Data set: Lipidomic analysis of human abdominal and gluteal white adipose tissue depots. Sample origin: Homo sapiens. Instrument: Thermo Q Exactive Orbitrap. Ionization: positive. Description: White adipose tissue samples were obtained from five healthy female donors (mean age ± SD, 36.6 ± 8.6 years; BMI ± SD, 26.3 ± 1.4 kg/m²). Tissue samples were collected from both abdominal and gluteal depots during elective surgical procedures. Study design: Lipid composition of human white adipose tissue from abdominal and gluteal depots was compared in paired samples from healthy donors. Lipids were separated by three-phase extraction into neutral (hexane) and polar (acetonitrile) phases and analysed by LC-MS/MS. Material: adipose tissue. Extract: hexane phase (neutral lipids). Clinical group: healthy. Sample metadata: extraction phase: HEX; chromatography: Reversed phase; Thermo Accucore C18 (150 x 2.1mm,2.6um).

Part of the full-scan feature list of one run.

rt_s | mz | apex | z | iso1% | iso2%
456 | 447.374 | 1.3e5 | - | - | -
456 | 580.419 | 8.3e4 | - | - | -
456 | 363.229 | 7.8e4 | - | - | -
456 | 273.186 | 7.3e4 | - | - | -
456 | 255.196 | 6.9e4 | - | - | -
458 | 449.354 | 1.4e6 | - | - | -
458 | 915.669 | 8.9e5 | 1 | 58 | -
458 | 307.191 | 5.1e5 | - | - | -
458 | 432.333 | 9.2e4 | - | - | -
458 | 281.212 | 8.3e4 | - | - | -
458 | 299.222 | 8.1e4 | - | - | -
458 | 594.447 | 7.8e4 | - | - | -
458 | 894.808 | 6.8e4 | - | - | -
458 | 863.755 | 6.4e4 | - | - | -
458 | 325.201 | 6.2e4 | - | - | -
458 | 371.280 | 6.1e4 | - | - | -
461 | 506.422 | 1.6e6 | 1 | 36 | 7
461 | 929.685 | 1.7e5 | - | - | -
461 | 279.181 | 7.7e4 | - | - | -
461 | 251.001 | 7.2e4 | - | - | -
461 | 438.350 | 7.1e4 | - | - | -
461 | 514.878 | 7.1e4 | - | - | -
461 | 550.420 | 6.6e4 | - | - | -
464 | 463.320 | 8.3e4 | - | - | -
466 | 499.320 | 7.4e5 | 1 | 35 | -
466 | 457.274 | 1.5e5 | - | - | -
466 | 476.309 | 8.2e4 | - | - | -
466 | 674.413 | 7.0e4 | - | - | -
472 | 433.366 | 3.4e5 | - | - | -
472 | 352.358 | 1.4e5 | - | - | -
472 | 545.383 | 7.6e4 | - | - | -
472 | 409.273 | 6.9e4 | - | - | -
472 | 458.349 | 6.3e4 | - | - | -
474 | 540.428 | 4.7e5 | 1 | 34 | -
474 | 411.384 | 1.8e5 | - | - | -
474 | 906.778 | 7.9e4 | - | - | -
474 | 325.238 | 7.0e4 | - | - | -
474 | 371.328 | 6.5e4 | - | - | -
474 | 429.123 | 6.1e4 | - | - | -
477 | 490.403 | 3.6e5 | 1 | 34 | -
477 | 257.137 | 6.6e4 | - | - | -
477 | 528.427 | 6.5e4 | - | - | -
477 | 513.420 | 6.2e4 | - | - | -
477 | 417.347 | 6.1e4 | - | - | -
477 | 443.833 | 6.0e4 | - | - | -
480 | 445.369 | 3.5e5 | - | - | -
480 | 328.257 | 1.2e5 | - | - | -
480 | 307.857 | 1.1e5 | - | - | -
480 | 513.390 | 7.4e4 | - | - | -
480 | 863.791 | 6.7e4 | - | - | -
480 | 911.661 | 6.3e4 | - | - | -
482 | 850.253 | 1.2e6 | 1 | 81 | 65
482 | 355.285 | 7.9e5 | 1 | 22 | -
482 | 694.461 | 4.9e5 | - | - | -
482 | 456.142 | 8.0e4 | - | - | -
482 | 494.355 | 5.9e4 | - | - | -
485 | 419.353 | 3.6e5 | - | - | -
485 | 530.443 | 3.2e5 | 1 | 36 | -
485 | 546.490 | 1.7e5 | - | - | -
485 | 358.855 | 1.1e5 | - | - | -
485 | 558.475 | 1.0e5 | - | - | -
485 | 686.184 | 9.0e4 | - | - | -
485 | 261.112 | 7.6e4 | - | - | -
485 | 354.895 | 6.8e4 | - | - | -
485 | 766.621 | 6.5e4 | - | - | -
485 | 746.566 | 5.9e4 | - | - | -
485 | 327.217 | 5.7e4 | - | - | -
485 | 516.468 | 5.6e4 | - | - | -
488 | 317.886 | 1.1e5 | - | - | -
488 | 289.275 | 7.0e4 | - | - | -
490 | 626.217 | 1.6e6 | 1 | 56 | 40
490 | 467.318 | 4.2e5 | 1 | 27 | -
490 | 497.362 | 3.2e5 | 1 | 37 | -
490 | 445.336 | 1.7e5 | - | - | -
490 | 520.438 | 1.4e5 | - | - | -
490 | 371.102 | 9.5e4 | - | - | -
490 | 417.804 | 9.1e4 | - | - | -
490 | 322.187 | 7.2e4 | - | - | -
490 | 651.868 | 6.6e4 | - | - | -
493 | 475.380 | 2.3e5 | - | - | -
493 | 372.137 | 1.2e5 | - | - | -
493 | 454.867 | 7.6e4 | - | - | -
496 | 447.384 | 1.9e5 | - | - | -
496 | 505.353 | 8.8e4 | - | - | -
496 | 314.278 | 6.1e4 | - | - | -
498 | 270.280 | 1.0e5 | - | - | -
498 | 253.181 | 8.8e4 | - | - | -
498 | 374.064 | 8.5e4 | - | - | -
498 | 337.236 | 6.3e4 | - | - | -
501 | 576.467 | 4.2e5 | 1 | 33 | -
501 | 569.365 | 2.5e5 | 1 | 35 | -
501 | 546.402 | 5.7e4 | - | - | -
504 | 450.348 | 8.8e5 | 1 | 29 | -
504 | 428.366 | 5.5e5 | - | - | -
504 | 427.358 | 3.0e5 | - | - | -
504 | 564.431 | 2.9e5 | 1 | 35 | -
504 | 466.322 | 1.6e5 | - | - | -
504 | 585.360 | 9.9e4 | - | - | -
504 | 592.462 | 8.2e4 | - | - | -
504 | 528.427 | 7.8e4 | - | - | -
504 | 722.595 | 6.4e4 | - | - | -
504 | 754.620 | 5.5e4 | - | - | -
506 | 933.778 | 1.1e6 | 1 | 59 | -
506 | 569.387 | 3.7e5 | 1 | 30 | -
506 | 269.175 | 5.9e4 | - | - | -
509 | 414.869 | 6.7e4 | - | - | -
512 | 948.788 | 1.3e5 | - | - | -
512 | 315.254 | 6.4e4 | - | - | -
512 | 834.758 | 6.2e4 | - | - | -
512 | 668.548 | 6.0e4 | - | - | -
514 | 395.332 | 6.3e5 | - | - | -
514 | 863.790 | 7.4e4 | - | - | -
514 | 372.067 | 6.9e4 | - | - | -
514 | 499.080 | 6.3e4 | - | - | -
514 | 302.233 | 5.5e4 | - | - | -
517 | 494.567 | 2.0e5 | 1 | 38 | -
517 | 369.264 | 6.5e4 | - | - | -
520 | 1199.777 | 3.6e5 | - | - | -
520 | 491.376 | 8.4e4 | - | - | -
520 | 698.500 | 7.9e4 | - | - | -
520 | 904.765 | 5.9e4 | - | - | -
522 | 400.183 | 8.2e4 | - | - | -
522 | 304.155 | 6.8e4 | - | - | -
522 | 594.447 | 6.2e4 | - | - | -
522 | 258.207 | 5.5e4 | - | - | -
522 | 337.274 | 5.3e4 | - | - | -
525 | 409.311 | 4.1e5 | - | - | -
525 | 511.378 | 9.9e4 | - | - | -
525 | 317.116 | 7.6e4 | - | - | -
528 | 422.343 | 3.3e5 | - | - | -
528 | 536.390 | 5.9e4 | - | - | -
530 | 863.757 | 6.2e4 | - | - | -
533 | 510.392 | 8.0e4 | - | - | -
533 | 740.605 | 5.5e4 | - | - | -
536 | 438.348 | 1.4e6 | 1 | 29 | -
536 | 416.365 | 1.1e6 | 1 | 34 | -
536 | 469.367 | 6.9e5 | 1 | 37 | -
536 | 454.322 | 2.7e5 | - | - | -
536 | 433.369 | 1.2e5 | - | - | -
536 | 479.375 | 9.3e4 | - | - | -
536 | 623.455 | 7.2e4 | - | - | -
538 | 447.385 | 2.5e5 | - | - | -
538 | 575.504 | 7.5e4 | - | - | -
538 | 372.167 | 6.0e4 | - | - | -
541 | 383.332 | 1.8e5 | - | - | -
541 | 686.498 | 6.9e4 | - | - | -
541 | 439.873 | 5.1e4 | - | - | -
544 | 924.273 | 9.6e5 | 1 | 90 | 74
544 | 607.393 | 3.8e5 | - | - | -
544 | 652.451 | 3.0e5 | - | - | -
544 | 336.130 | 1.1e5 | - | - | -
544 | 546.403 | 6.6e4 | - | - | -
544 | 768.636 | 5.9e4 | - | - | -
547 | 417.804 | 7.1e4 | - | - | -
549 | 377.327 | 9.0e4 | - | - | -
549 | 268.200 | 8.0e4 | - | - | -
549 | 746.567 | 6.4e4 | - | - | -
549 | 793.714 | 6.3e4 | - | - | -
549 | 598.445 | 6.1e4 | - | - | -
552 | 586.440 | 3.0e5 | - | - | -
552 | 301.901 | 6.7e4 | - | - | -
552 | 344.244 | 6.4e4 | - | - | -
554 | 640.589 | 2.9e5 | 1 | 44 | -
554 | 533.420 | 1.6e5 | - | - | -
554 | 369.889 | 1.3e5 | - | - | -
554 | 504.861 | 7.1e4 | - | - | -
554 | 752.606 | 6.8e4 | - | - | -
554 | 505.893 | 6.7e4 | - | - | -
554 | 454.294 | 6.2e4 | - | - | -
557 | 383.316 | 2.5e5 | - | - | -
557 | 417.347 | 6.4e4 | - | - | -
560 | 565.388 | 1.7e6 | 1 | 36 | 8
560 | 547.401 | 8.4e5 | 1 | 33 | -
560 | 647.424 | 7.0e5 | - | - | -
560 | 569.383 | 6.6e5 | 1 | 39 | -
560 | 738.524 | 4.3e5 | - | - | -
560 | 710.493 | 2.9e5 | - | - | -
560 | 592.459 | 2.3e5 | - | - | -
560 | 558.474 | 2.2e5 | 1 | 41 | -
560 | 429.261 | 6.2e4 | - | - | -
562 | 700.236 | 1.5e6 | 1 | 66 | 48
562 | 623.454 | 8.6e4 | - | - | -
565 | 554.479 | 5.6e5 | 1 | 35 | -
565 | 559.435 | 4.6e5 | - | - | -
565 | 416.375 | 1.8e5 | - | - | -
565 | 422.883 | 9.3e4 | - | - | -
565 | 582.511 | 8.3e4 | - | - | -
565 | 314.278 | 6.4e4 | - | - | -
568 | 536.167 | 1.3e6 | 1 | 44 | 31
568 | 485.362 | 3.8e5 | 1 | 30 | -
568 | 437.876 | 1.8e5 | - | - | -
568 | 646.382 | 1.8e5 | - | - | -
568 | 501.336 | 1.3e5 | - | - | -
568 | 627.541 | 9.1e4 | - | - | -
568 | 337.274 | 8.5e4 | - | - | -
568 | 579.428 | 8.3e4 | - | - | -
568 | 362.291 | 7.6e4 | - | - | -
568 | 253.181 | 7.2e4 | - | - | -
568 | 371.280 | 7.1e4 | - | - | -
568 | 259.191 | 7.0e4 | - | - | -
